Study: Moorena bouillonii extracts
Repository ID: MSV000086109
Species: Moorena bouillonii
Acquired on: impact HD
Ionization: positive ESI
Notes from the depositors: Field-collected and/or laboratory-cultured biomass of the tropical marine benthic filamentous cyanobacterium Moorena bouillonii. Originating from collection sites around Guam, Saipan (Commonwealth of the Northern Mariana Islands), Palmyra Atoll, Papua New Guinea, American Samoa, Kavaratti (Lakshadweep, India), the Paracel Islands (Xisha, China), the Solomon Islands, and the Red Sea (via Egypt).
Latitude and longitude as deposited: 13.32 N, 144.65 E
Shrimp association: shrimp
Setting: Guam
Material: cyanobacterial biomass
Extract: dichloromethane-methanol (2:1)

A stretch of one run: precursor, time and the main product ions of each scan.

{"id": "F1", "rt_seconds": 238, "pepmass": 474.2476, "mass": [402.2915, 403.2946, 438.2691, 439.2721, 440.2670, 441.2698], "height": [543, 127, 999, 240, 294, 37]}

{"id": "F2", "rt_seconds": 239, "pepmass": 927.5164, "mass": [402.2917, 438.2698, 439.2730, 440.2677, 441.2701, 474.2471, 475.2505, 476.2446, 477.2471, 478.2426], "height": [86, 999, 246, 301, 67, 221, 51, 131, 33, 23]}

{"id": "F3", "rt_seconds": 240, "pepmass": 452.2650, "mass": [88.0448, 120.0754, 348.2813, 384.2593, 385.2631, 386.2573, 398.2756, 399.2792, 400.2738, 416.2870, 420.2374, 422.2350, 434.2536, 452.2650], "height": [48, 204, 111, 999, 243, 292, 338, 86, 103, 93, 103, 74, 46, 46]}

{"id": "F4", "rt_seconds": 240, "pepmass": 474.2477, "mass": [402.2915, 403.2953, 438.2696, 439.2727, 440.2675, 441.2695], "height": [427, 104, 999, 250, 298, 44]}

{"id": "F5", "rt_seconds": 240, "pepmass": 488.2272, "mass": [334.2653, 335.2691, 370.2432, 371.2468, 372.2411, 373.2440, 406.2226, 416.2705, 452.2490, 453.2524, 454.2466], "height": [130, 28, 999, 241, 288, 45, 22, 27, 156, 39, 51]}

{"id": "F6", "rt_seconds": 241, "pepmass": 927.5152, "mass": [402.2916, 438.2696, 439.2734, 440.2680, 441.2708, 474.2469, 475.2510, 476.2450, 477.2474], "height": [42, 999, 255, 302, 71, 211, 51, 123, 32]}

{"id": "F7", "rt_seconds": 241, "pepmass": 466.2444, "mass": [162.0908, 334.2657, 370.2434, 371.2466, 372.2412, 373.2454, 398.2389, 399.2420, 400.2367, 406.2212, 407.2251, 408.2179, 434.2176, 436.2151], "height": [106, 121, 999, 228, 260, 45, 384, 99, 113, 165, 39, 104, 51, 40]}

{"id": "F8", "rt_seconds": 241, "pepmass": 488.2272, "mass": [334.2651, 335.2686, 370.2431, 371.2467, 372.2405, 373.2435, 406.2217, 413.2243, 416.2696, 452.2486, 453.2513, 454.2474], "height": [139, 30, 999, 216, 284, 43, 27, 22, 28, 140, 34, 47]}

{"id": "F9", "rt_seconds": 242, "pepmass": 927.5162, "mass": [402.2925, 438.2696, 439.2731, 440.2677, 441.2711, 474.2473, 475.2506, 476.2448, 477.2480], "height": [37, 999, 264, 312, 67, 211, 55, 135, 36]}

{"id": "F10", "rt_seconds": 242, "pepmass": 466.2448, "mass": [162.0909, 334.2652, 361.1923, 362.2615, 370.2428, 371.2462, 372.2415, 398.2390, 399.2439, 400.2368, 406.2225, 408.2174, 434.2166, 436.2152], "height": [104, 111, 42, 54, 999, 228, 329, 395, 88, 110, 140, 102, 62, 45]}

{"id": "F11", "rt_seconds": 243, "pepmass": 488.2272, "mass": [201.0701, 334.2649, 370.2433, 371.2462, 372.2407, 373.2439, 406.2191, 413.2224, 452.2489, 453.2519, 454.2461], "height": [21, 99, 999, 224, 284, 50, 21, 26, 148, 34, 45]}

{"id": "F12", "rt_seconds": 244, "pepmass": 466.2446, "mass": [144.0779, 162.0911, 334.2647, 370.2430, 371.2466, 372.2407, 373.2447, 398.2389, 399.2430, 400.2376, 406.2217, 408.2188, 434.2182, 436.2153], "height": [44, 80, 77, 999, 219, 279, 45, 422, 93, 108, 161, 107, 56, 48]}

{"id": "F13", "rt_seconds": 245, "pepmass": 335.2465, "mass": [81.0371, 93.0402, 95.0532, 105.0413, 107.0575, 117.0422, 147.0923, 224.1457, 256.2466, 335.2458], "height": [179, 65, 98, 86, 61, 71, 54, 59, 112, 999]}

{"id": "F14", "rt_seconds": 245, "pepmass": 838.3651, "mass": [326.0289, 328.0269, 368.0413, 370.0397, 396.0735, 398.0720, 495.1458, 497.1441, 523.1777, 525.1754, 622.2490, 624.2463, 650.2806, 652.2783], "height": [492, 405, 999, 912, 415, 430, 842, 750, 473, 390, 672, 645, 391, 398]}

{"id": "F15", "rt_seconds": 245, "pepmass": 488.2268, "mass": [201.0706, 334.2662, 370.2432, 371.2462, 372.2414, 373.2434, 385.1917, 386.1986, 418.2215, 420.2188, 452.2498, 453.2530, 454.2456, 485.1099], "height": [47, 90, 999, 189, 302, 41, 141, 42, 79, 39, 125, 41, 56, 39]}

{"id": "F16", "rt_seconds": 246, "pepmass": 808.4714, "mass": [116.0440, 318.1808, 328.0268, 398.0728, 467.2701, 495.2646, 496.2668, 525.1772, 580.3193, 581.3232, 610.3328, 652.2778, 693.4047, 808.4707], "height": [131, 151, 249, 190, 335, 999, 324, 170, 829, 303, 193, 124, 164, 830]}

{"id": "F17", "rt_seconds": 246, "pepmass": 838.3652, "mass": [326.0293, 328.0270, 368.0416, 370.0399, 396.0737, 398.0722, 495.1460, 497.1441, 523.1777, 525.1762, 622.2488, 624.2473, 650.2805, 652.2791], "height": [517, 468, 999, 952, 458, 408, 829, 759, 410, 391, 636, 572, 342, 366]}

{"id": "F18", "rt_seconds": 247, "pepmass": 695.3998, "mass": [265.1262, 279.1435, 280.1454, 335.2475, 439.2259, 440.2285, 441.2299, 521.3045, 522.3088, 695.3990], "height": [9, 35, 8, 6, 140, 33, 7, 16, 8, 999]}

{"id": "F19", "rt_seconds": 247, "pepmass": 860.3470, "mass": [378.2149, 622.3402, 623.3458, 720.3464, 736.3743, 737.3761, 742.2631, 744.2598, 778.4211, 779.4241, 780.4194, 781.4289, 858.3487, 860.3453], "height": [38, 120, 44, 33, 97, 41, 86, 89, 999, 476, 149, 34, 488, 515]}

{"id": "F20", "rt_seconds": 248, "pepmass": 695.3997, "mass": [164.0863, 265.1282, 279.1465, 280.1474, 335.2484, 439.2259, 440.2293, 521.3074, 522.3090, 695.3992], "height": [5, 15, 39, 6, 7, 175, 37, 25, 9, 999]}

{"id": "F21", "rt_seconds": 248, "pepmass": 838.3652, "mass": [326.0290, 328.0271, 368.0417, 370.0394, 396.0736, 398.0724, 495.1451, 497.1440, 523.1776, 525.1761, 622.2490, 624.2468, 650.2803, 652.2777], "height": [538, 459, 999, 868, 513, 488, 773, 733, 500, 468, 684, 639, 489, 445]}

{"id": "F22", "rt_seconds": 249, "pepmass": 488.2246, "mass": [120.0753, 382.2433, 384.2415, 396.2602, 418.2217, 419.2250, 420.2197, 421.2222, 432.2379, 434.2350, 450.2485, 454.1995, 456.1970, 485.1102], "height": [297, 324, 96, 94, 999, 224, 598, 134, 333, 197, 117, 163, 146, 89]}

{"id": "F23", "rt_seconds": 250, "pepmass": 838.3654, "mass": [326.0292, 328.0273, 368.0415, 370.0396, 396.0739, 398.0723, 495.1458, 497.1444, 523.1777, 525.1767, 622.2492, 624.2471, 650.2804, 652.2797], "height": [633, 574, 999, 900, 647, 548, 852, 755, 611, 598, 641, 603, 543, 530]}

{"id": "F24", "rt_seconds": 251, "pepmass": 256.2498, "mass": [67.0210, 74.0270, 88.0443, 95.0547, 102.0617, 107.0577, 109.0739, 111.0511, 116.0792, 130.0997, 155.0812, 158.1300, 254.1936, 256.2490], "height": [20, 31, 68, 43, 103, 39, 137, 20, 47, 21, 22, 24, 21, 999]}

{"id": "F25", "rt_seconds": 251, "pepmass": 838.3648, "mass": [326.0291, 328.0273, 368.0417, 370.0394, 396.0739, 398.0724, 495.1455, 497.1440, 523.1781, 525.1763, 622.2480, 624.2473, 650.2804, 652.2792], "height": [719, 709, 999, 910, 739, 705, 865, 798, 761, 689, 687, 648, 692, 671]}

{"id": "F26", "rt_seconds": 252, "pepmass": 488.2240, "mass": [120.0755, 382.2436, 384.2414, 418.2219, 419.2248, 420.2197, 421.2221, 432.2375, 434.2354, 450.2485, 454.1991, 456.1977, 485.1076, 486.1095], "height": [295, 320, 99, 999, 223, 613, 160, 374, 200, 112, 177, 151, 111, 98]}

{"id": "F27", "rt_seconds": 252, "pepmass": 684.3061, "mass": [190.0674, 260.1145, 326.0291, 328.0278, 340.0439, 354.0250, 356.0233, 368.0404, 370.0400, 396.0744, 398.0720, 481.1285, 495.1451, 497.1451], "height": [394, 396, 918, 796, 353, 449, 345, 999, 913, 345, 331, 307, 480, 487]}

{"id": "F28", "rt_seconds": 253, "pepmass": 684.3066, "mass": [164.0849, 190.0676, 247.1059, 260.1150, 326.0295, 328.0262, 340.0461, 354.0260, 356.0235, 368.0414, 370.0395, 396.0751, 495.1461, 497.1443], "height": [366, 411, 345, 394, 999, 799, 314, 491, 386, 999, 722, 379, 448, 415]}

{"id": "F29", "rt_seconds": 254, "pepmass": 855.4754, "mass": [226.1642, 439.2265, 440.2306, 622.3410, 681.3814, 720.3425, 736.3773, 742.2618, 744.2629, 778.4206, 779.4247, 780.4246, 855.4752], "height": [8, 86, 18, 16, 9, 8, 24, 13, 10, 376, 121, 23, 999]}

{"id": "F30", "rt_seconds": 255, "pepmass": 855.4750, "mass": [439.2256, 440.2296, 622.3387, 681.3852, 720.3381, 736.3750, 737.3790, 742.2650, 744.2621, 764.4056, 778.4224, 779.4247, 780.4245, 855.4756], "height": [85, 22, 13, 10, 7, 18, 6, 14, 7, 6, 290, 82, 16, 999]}

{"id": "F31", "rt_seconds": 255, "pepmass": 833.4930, "mass": [111.0163, 143.0466, 243.1443, 326.0293, 354.0254, 368.0417, 370.0395, 396.0741, 481.1301, 495.1458, 497.1442, 523.1780, 622.2490, 650.2802], "height": [388, 999, 313, 627, 330, 773, 348, 658, 328, 695, 298, 638, 531, 584]}

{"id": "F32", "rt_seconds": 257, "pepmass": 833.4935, "mass": [99.0147, 111.0164, 115.0482, 143.0465, 175.0760, 207.1204, 225.1323, 243.1441, 326.0290, 368.0412, 396.0742, 495.1457, 523.1778, 650.2806], "height": [193, 390, 268, 999, 268, 149, 211, 308, 216, 254, 213, 189, 188, 177]}

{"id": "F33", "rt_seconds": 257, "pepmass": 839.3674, "mass": [326.0292, 328.0273, 368.0417, 370.0394, 396.0734, 398.0722, 495.1460, 497.1440, 523.1782, 525.1763, 622.2497, 624.2466, 650.2802, 652.2790], "height": [833, 825, 855, 999, 736, 876, 779, 800, 730, 827, 545, 642, 605, 730]}

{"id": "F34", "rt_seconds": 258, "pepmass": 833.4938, "mass": [75.0108, 99.0145, 111.0164, 115.0482, 137.1081, 143.0465, 175.0762, 207.1205, 225.1326, 243.1448, 326.0290, 368.0420, 396.0742, 523.1774], "height": [102, 180, 388, 274, 122, 999, 261, 150, 196, 311, 98, 100, 98, 87]}

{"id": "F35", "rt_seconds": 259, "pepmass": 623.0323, "mass": [289.9311, 331.9451, 351.9527, 393.9641, 413.9711, 415.9667, 455.9840, 457.9795, 475.9903, 477.9857, 540.0046, 541.0067, 558.0144, 623.0321], "height": [56, 86, 57, 184, 138, 125, 159, 59, 203, 316, 901, 95, 262, 999]}

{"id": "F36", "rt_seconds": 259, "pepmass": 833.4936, "mass": [75.0109, 85.0333, 99.0148, 101.0305, 111.0164, 115.0483, 137.1080, 143.0464, 144.0500, 175.0760, 207.1204, 225.1323, 243.1442, 485.3076], "height": [83, 68, 174, 61, 366, 242, 122, 999, 87, 252, 144, 219, 266, 68]}

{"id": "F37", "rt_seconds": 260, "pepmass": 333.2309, "mass": [79.0223, 95.0557, 97.0700, 105.0420, 106.0445, 109.0727, 119.0601, 133.0795, 149.1086, 291.1820, 292.1860, 311.1810, 317.1319, 333.2309], "height": [16, 41, 22, 80, 18, 17, 24, 20, 14, 183, 41, 20, 14, 999]}

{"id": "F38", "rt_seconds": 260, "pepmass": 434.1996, "mass": [153.0380, 166.0469, 338.1613, 344.2318, 345.2354, 380.2100, 381.2132, 382.2075, 383.2104, 398.2212, 399.2245, 400.2191, 416.1880, 434.1992], "height": [115, 43, 29, 184, 37, 999, 247, 321, 47, 321, 76, 105, 32, 56]}

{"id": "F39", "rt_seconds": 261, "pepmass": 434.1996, "mass": [152.0302, 153.0380, 166.0472, 338.1617, 344.2321, 345.2354, 380.2102, 381.2136, 382.2078, 383.2101, 398.2215, 399.2250, 400.2189, 434.1998], "height": [31, 131, 46, 35, 189, 43, 999, 251, 322, 46, 302, 68, 100, 46]}

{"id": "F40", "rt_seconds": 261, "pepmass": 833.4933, "mass": [75.0107, 85.0334, 99.0146, 101.0304, 111.0165, 115.0483, 137.1079, 143.0466, 144.0504, 175.0762, 207.1207, 225.1320, 243.1439, 485.3074], "height": [102, 57, 167, 70, 391, 252, 109, 999, 86, 274, 149, 213, 284, 78]}

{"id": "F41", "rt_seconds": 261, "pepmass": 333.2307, "mass": [81.0387, 93.0395, 105.0413, 106.0452, 119.0592, 131.0632, 133.0759, 137.0726, 159.0950, 167.0666, 185.1103, 291.1809, 292.1870, 333.2302], "height": [15, 13, 61, 16, 16, 17, 26, 24, 16, 12, 12, 195, 29, 999]}

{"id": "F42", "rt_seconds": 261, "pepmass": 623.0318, "mass": [289.9311, 331.9442, 351.9508, 393.9647, 413.9718, 415.9672, 455.9840, 457.9814, 475.9906, 477.9850, 540.0043, 541.0067, 558.0153, 623.0318], "height": [59, 97, 61, 190, 115, 110, 161, 53, 170, 320, 888, 94, 275, 999]}

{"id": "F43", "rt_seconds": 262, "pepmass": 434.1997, "mass": [152.0302, 153.0380, 166.0473, 338.1616, 344.2321, 345.2353, 380.2102, 381.2132, 382.2076, 383.2105, 398.2214, 399.2246, 400.2191, 434.1989], "height": [34, 145, 52, 33, 201, 45, 999, 251, 332, 46, 290, 72, 97, 49]}

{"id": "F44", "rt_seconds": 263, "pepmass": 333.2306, "mass": [79.0206, 91.0238, 95.0549, 105.0391, 106.0464, 109.0722, 123.0886, 135.0917, 145.0817, 252.2176, 291.1810, 292.1866, 333.2306], "height": [14, 23, 28, 58, 17, 22, 15, 11, 13, 13, 174, 34, 999]}

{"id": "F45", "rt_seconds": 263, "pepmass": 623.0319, "mass": [289.9309, 331.9445, 351.9509, 393.9641, 413.9720, 415.9658, 455.9834, 457.9781, 475.9904, 477.9854, 540.0043, 541.0067, 558.0155, 623.0314], "height": [49, 95, 75, 152, 108, 114, 166, 49, 211, 324, 826, 90, 265, 999]}

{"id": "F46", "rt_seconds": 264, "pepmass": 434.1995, "mass": [152.0304, 153.0382, 166.0473, 344.2319, 345.2359, 380.2101, 381.2133, 382.2078, 383.2108, 398.2209, 399.2243, 400.2185, 416.1880, 434.1985], "height": [36, 136, 52, 185, 41, 999, 234, 332, 45, 297, 73, 95, 30, 47]}

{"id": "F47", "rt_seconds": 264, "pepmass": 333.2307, "mass": [95.0549, 105.0407, 109.0364, 109.0714, 117.0432, 122.0727, 131.0621, 133.0768, 155.0608, 199.1293, 235.1321, 290.2374, 291.1809, 333.2306], "height": [60, 72, 30, 48, 32, 28, 41, 40, 27, 32, 39, 53, 223, 999]}

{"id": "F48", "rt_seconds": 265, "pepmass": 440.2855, "mass": [153.0380, 344.2320, 345.2355, 381.2132, 382.2076, 383.2110, 384.2068, 400.2181, 401.2216, 402.2195, 404.3069, 405.3107, 406.3149, 440.2850], "height": [72, 77, 62, 122, 581, 291, 158, 162, 75, 53, 999, 258, 37, 225]}

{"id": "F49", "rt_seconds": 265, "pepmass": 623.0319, "mass": [289.9309, 331.9449, 351.9515, 393.9646, 413.9698, 415.9681, 455.9832, 457.9799, 475.9903, 477.9846, 540.0040, 541.0098, 558.0148, 623.0314], "height": [66, 98, 61, 165, 107, 116, 152, 55, 170, 339, 837, 88, 253, 999]}

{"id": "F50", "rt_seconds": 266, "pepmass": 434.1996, "mass": [152.0300, 153.0380, 166.0470, 338.1610, 344.2319, 345.2355, 380.2104, 381.2136, 382.2081, 383.2109, 398.2216, 399.2254, 400.2187, 434.1992], "height": [34, 125, 43, 32, 166, 40, 999, 246, 316, 45, 274, 69, 97, 44]}

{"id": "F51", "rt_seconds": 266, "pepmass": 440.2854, "mass": [153.0372, 344.2327, 381.2144, 382.2077, 383.2103, 384.2083, 400.2179, 404.3073, 405.3105, 406.3147, 440.2852], "height": [24, 20, 35, 169, 83, 41, 43, 999, 251, 33, 77]}

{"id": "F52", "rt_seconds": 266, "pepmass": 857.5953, "mass": [404.3073, 405.3106, 406.3141, 440.2851, 441.2889, 442.2833], "height": [999, 237, 32, 227, 59, 65]}

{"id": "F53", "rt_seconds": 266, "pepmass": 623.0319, "mass": [289.9321, 331.9452, 351.9508, 393.9644, 413.9724, 415.9663, 455.9820, 457.9789, 475.9900, 477.9857, 540.0042, 541.0076, 558.0146, 623.0312], "height": [63, 99, 65, 182, 105, 120, 178, 55, 162, 330, 862, 82, 248, 999]}

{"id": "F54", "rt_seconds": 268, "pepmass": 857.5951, "mass": [404.3075, 405.3108, 406.3136, 440.2852, 441.2885, 442.2835], "height": [999, 248, 32, 196, 47, 57]}

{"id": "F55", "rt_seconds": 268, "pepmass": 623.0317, "mass": [289.9316, 331.9453, 351.9511, 393.9637, 413.9715, 415.9664, 455.9834, 457.9794, 475.9899, 477.9860, 540.0035, 541.0080, 558.0140, 623.0315], "height": [66, 96, 74, 179, 122, 128, 152, 59, 189, 318, 850, 89, 278, 999]}

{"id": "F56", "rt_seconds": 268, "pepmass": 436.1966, "mass": [344.2309, 347.2976, 380.2101, 381.2138, 382.2075, 398.2205, 404.3069, 405.3098, 434.2983], "height": [26, 37, 167, 43, 57, 40, 999, 32, 163]}

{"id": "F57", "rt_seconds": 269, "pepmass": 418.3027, "mass": [88.0448, 102.0626, 120.0754, 350.2971, 351.3005, 352.3037, 364.3135, 365.3167, 382.3250, 386.2754, 387.2789, 388.2729, 400.2918, 418.3025], "height": [45, 33, 146, 999, 244, 24, 337, 86, 65, 183, 43, 59, 62, 37]}

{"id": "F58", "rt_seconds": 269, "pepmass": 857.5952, "mass": [404.3075, 405.3109, 406.3142, 440.2849, 441.2885, 442.2830], "height": [999, 243, 33, 220, 58, 66]}

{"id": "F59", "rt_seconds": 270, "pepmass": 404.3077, "mass": [105.0414, 131.0607, 136.0250, 154.0089, 346.3365, 364.3128, 365.3162, 366.3167, 401.2849, 401.3809, 402.2885, 402.3307, 402.3787, 404.3070], "height": [272, 36, 46, 31, 71, 387, 230, 46, 31, 193, 135, 155, 68, 999]}

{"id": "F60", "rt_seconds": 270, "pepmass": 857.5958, "mass": [404.3076, 405.3113, 406.3151, 440.2853, 441.2897, 442.2835], "height": [999, 251, 32, 171, 48, 52]}

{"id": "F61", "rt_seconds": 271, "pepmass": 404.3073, "mass": [100.0816, 105.0418, 133.0801, 136.0258, 207.0809, 346.3406, 364.3140, 365.3174, 366.3161, 401.3866, 402.2907, 402.3268, 402.3873, 404.3078], "height": [25, 126, 24, 33, 22, 78, 518, 109, 35, 113, 76, 130, 73, 999]}

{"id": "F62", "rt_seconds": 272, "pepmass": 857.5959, "mass": [404.3073, 405.3107, 406.3143, 440.2855, 441.2883, 442.2834], "height": [999, 259, 29, 145, 40, 41]}

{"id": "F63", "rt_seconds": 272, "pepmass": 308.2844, "mass": [72.0108, 81.0375, 83.0529, 95.0563, 107.0569, 109.0748, 114.0633, 121.0745, 128.0808, 142.0991, 154.1017, 156.1162, 226.1996, 308.2850], "height": [800, 205, 226, 401, 220, 356, 479, 148, 416, 343, 127, 207, 131, 999]}

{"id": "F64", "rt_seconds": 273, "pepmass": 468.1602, "mass": [105.0411, 153.0377, 378.1941, 379.1975, 380.1917, 414.1725, 415.1760, 416.1700, 417.1731, 430.1687, 432.1828, 433.1850, 434.1811, 468.1542], "height": [119, 135, 659, 137, 188, 999, 264, 534, 87, 85, 383, 85, 250, 116]}

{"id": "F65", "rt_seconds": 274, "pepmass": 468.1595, "mass": [105.0412, 153.0376, 378.1950, 379.1979, 380.1927, 414.1726, 415.1762, 416.1702, 417.1735, 430.1686, 432.1834, 433.1850, 434.1797, 468.1562], "height": [136, 144, 640, 150, 169, 999, 213, 609, 84, 78, 378, 94, 240, 99]}

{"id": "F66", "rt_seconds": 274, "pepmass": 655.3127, "mass": [396.1091, 398.1067, 400.2644, 403.2864, 404.2345, 446.2823, 523.2112, 525.2090, 531.3379, 566.2499, 573.3858, 574.3904, 653.3137, 655.3105], "height": [488, 390, 299, 383, 285, 643, 736, 612, 295, 292, 999, 327, 500, 418]}

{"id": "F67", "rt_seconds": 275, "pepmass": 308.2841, "mass": [72.0111, 81.0378, 83.0536, 93.0402, 95.0556, 105.0409, 109.0737, 114.0634, 128.0807, 142.0984, 147.0930, 156.1157, 170.1311, 308.2831], "height": [940, 185, 335, 252, 376, 178, 426, 511, 497, 494, 172, 282, 246, 999]}

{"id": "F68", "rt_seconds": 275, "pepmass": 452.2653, "mass": [102.0619, 120.0754, 384.2596, 385.2626, 386.2577, 398.2763, 420.2368, 421.2412, 422.2349, 423.2384, 434.2538, 435.2578, 436.2512, 452.2633], "height": [84, 351, 741, 190, 184, 218, 999, 273, 639, 94, 361, 95, 239, 123]}

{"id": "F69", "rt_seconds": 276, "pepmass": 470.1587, "mass": [153.0381, 378.1947, 379.1979, 380.1918, 414.1724, 415.1762, 416.1699, 417.1722, 418.1663, 432.1828, 433.1854, 434.1802, 468.1575, 470.1590], "height": [165, 681, 182, 251, 999, 244, 596, 163, 101, 376, 118, 252, 111, 76]}

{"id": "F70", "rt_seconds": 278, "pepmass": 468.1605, "mass": [105.0424, 153.0385, 370.2429, 378.1951, 379.1985, 380.1921, 406.2201, 408.2206, 414.1718, 415.1726, 416.1697, 432.1816, 434.1819, 434.2149], "height": [160, 159, 297, 741, 147, 206, 319, 205, 999, 195, 539, 385, 210, 151]}

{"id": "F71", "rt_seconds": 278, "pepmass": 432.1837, "mass": [126.0116, 168.0263, 169.0345, 170.0410, 182.0436, 360.2275, 361.2307, 396.2055, 397.2088, 398.2029, 399.2054, 432.1833], "height": [32, 23, 96, 24, 86, 274, 59, 999, 247, 336, 50, 49]}

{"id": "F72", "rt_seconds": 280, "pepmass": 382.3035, "mass": [117.0424, 131.0598, 133.0766, 143.0623, 159.0950, 160.0980, 173.1117, 174.1156, 185.1132, 223.1323, 255.1969, 300.2211, 301.2246, 382.3037], "height": [23, 16, 35, 29, 149, 19, 107, 14, 41, 14, 17, 353, 70, 999]}

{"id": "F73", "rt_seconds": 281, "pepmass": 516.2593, "mass": [362.2975, 363.3005, 398.2758, 399.2788, 400.2735, 401.2753, 434.2533, 444.3037, 445.3064, 480.2813, 481.2837, 482.2796], "height": [279, 64, 999, 252, 284, 49, 22, 101, 24, 220, 57, 70]}

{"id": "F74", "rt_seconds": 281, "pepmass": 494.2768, "mass": [102.0626, 162.0908, 362.2977, 390.2934, 398.2756, 399.2792, 400.2731, 426.2714, 427.2752, 428.2696, 434.2541, 435.2558, 436.2514, 462.2488], "height": [52, 128, 164, 72, 999, 248, 281, 421, 110, 115, 186, 54, 117, 72]}

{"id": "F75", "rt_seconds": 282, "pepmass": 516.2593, "mass": [362.2978, 363.3014, 398.2758, 399.2791, 400.2735, 401.2767, 444.3034, 480.2814, 481.2850, 482.2796], "height": [198, 51, 999, 247, 285, 47, 67, 216, 56, 59]}

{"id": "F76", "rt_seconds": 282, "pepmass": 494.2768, "mass": [162.0909, 362.2975, 390.2940, 398.2758, 399.2794, 400.2735, 426.2719, 427.2750, 428.2699, 434.2539, 435.2569, 436.2513, 462.2500, 464.2473], "height": [144, 134, 58, 999, 253, 280, 406, 113, 118, 187, 57, 121, 70, 56]}

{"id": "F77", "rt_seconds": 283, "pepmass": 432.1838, "mass": [126.0115, 168.0265, 169.0345, 170.0410, 182.0437, 360.2275, 361.2307, 396.2057, 397.2088, 398.2032, 399.2061, 432.1835], "height": [36, 25, 95, 26, 87, 216, 52, 999, 252, 334, 50, 44]}

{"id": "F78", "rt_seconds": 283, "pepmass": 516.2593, "mass": [362.2982, 363.3010, 398.2758, 399.2792, 400.2740, 401.2766, 444.3035, 480.2815, 481.2843, 482.2789], "height": [141, 32, 999, 260, 295, 46, 44, 199, 52, 60]}

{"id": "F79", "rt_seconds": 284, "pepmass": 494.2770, "mass": [102.0623, 162.0911, 362.2978, 398.2758, 399.2787, 400.2736, 426.2718, 427.2759, 428.2701, 434.2533, 435.2571, 436.2504, 462.2497, 464.2470], "height": [47, 134, 102, 999, 241, 299, 382, 105, 117, 176, 46, 116, 66, 52]}

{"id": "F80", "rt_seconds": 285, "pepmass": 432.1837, "mass": [126.0116, 168.0271, 169.0345, 170.0413, 182.0438, 360.2274, 361.2307, 396.2057, 397.2090, 398.2032, 399.2060, 432.1833], "height": [36, 21, 93, 26, 88, 199, 49, 999, 257, 326, 52, 42]}

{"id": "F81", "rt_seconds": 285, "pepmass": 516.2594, "mass": [362.2978, 398.2757, 399.2788, 400.2734, 401.2764, 480.2810, 481.2837, 482.2798], "height": [66, 999, 243, 287, 46, 205, 58, 60]}

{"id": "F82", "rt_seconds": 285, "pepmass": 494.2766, "mass": [102.0626, 162.0907, 362.2974, 398.2755, 399.2793, 400.2731, 426.2720, 427.2751, 428.2702, 434.2534, 435.2567, 436.2505, 462.2494, 464.2459], "height": [50, 125, 56, 999, 247, 290, 409, 108, 119, 181, 56, 107, 64, 50]}

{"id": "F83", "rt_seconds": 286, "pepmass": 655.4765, "mass": [105.0414, 210.1306, 311.2476, 455.3020, 581.2485, 623.4496, 624.4537, 637.2985, 652.3950, 652.4725, 652.5293, 653.3981, 653.5198, 655.4760], "height": [6, 6, 7, 6, 8, 18, 5, 6, 53, 6, 8, 42, 6, 999]}

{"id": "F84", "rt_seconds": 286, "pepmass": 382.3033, "mass": [105.0421, 114.0634, 117.0438, 131.0597, 133.0758, 159.0950, 173.1118, 185.1140, 300.2217, 301.2271, 364.3520, 379.3981, 380.3940, 382.3029], "height": [52, 41, 51, 36, 76, 175, 58, 48, 519, 73, 122, 118, 85, 999]}

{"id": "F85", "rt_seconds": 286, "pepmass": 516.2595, "mass": [362.2979, 398.2760, 399.2794, 400.2734, 401.2766, 480.2814, 481.2841, 482.2783], "height": [65, 999, 260, 298, 51, 191, 52, 52]}

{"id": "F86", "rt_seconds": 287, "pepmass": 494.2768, "mass": [102.0624, 162.0907, 362.2981, 398.2758, 399.2795, 400.2740, 426.2715, 427.2750, 428.2698, 434.2532, 435.2575, 436.2510, 462.2482, 464.2471], "height": [55, 134, 70, 999, 267, 287, 424, 102, 115, 171, 48, 122, 65, 53]}

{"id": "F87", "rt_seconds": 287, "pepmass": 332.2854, "mass": [95.0553, 103.0255, 105.0415, 106.0452, 122.0703, 228.2174, 332.2849], "height": [36, 44, 999, 105, 129, 53, 215]}

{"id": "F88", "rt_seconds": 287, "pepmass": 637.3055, "mass": [147.0940, 239.0317, 337.0148, 338.0176, 393.0803, 394.0831, 469.1151, 470.1183, 525.1780, 526.1826, 581.2422, 582.2449, 583.2467, 637.3049], "height": [64, 46, 270, 38, 340, 57, 76, 20, 378, 105, 999, 335, 56, 275]}

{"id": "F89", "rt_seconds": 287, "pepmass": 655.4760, "mass": [117.0439, 311.2492, 339.2763, 393.0823, 525.1815, 581.2419, 582.2408, 637.3077, 638.3145, 652.3948, 652.4901, 652.5239, 653.3965, 655.4764], "height": [167, 121, 186, 169, 164, 918, 229, 475, 181, 966, 141, 146, 536, 999]}

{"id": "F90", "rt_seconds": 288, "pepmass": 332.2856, "mass": [79.0217, 103.0255, 105.0414, 106.0447, 122.0704, 228.2164, 332.2856], "height": [29, 40, 999, 67, 116, 45, 172]}

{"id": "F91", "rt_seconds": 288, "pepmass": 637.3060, "mass": [147.0935, 239.0315, 295.0966, 337.0147, 338.0179, 393.0797, 394.0833, 469.1136, 525.1780, 526.1809, 581.2418, 582.2447, 583.2485, 637.3055], "height": [72, 39, 21, 284, 33, 335, 64, 75, 373, 112, 999, 356, 64, 284]}
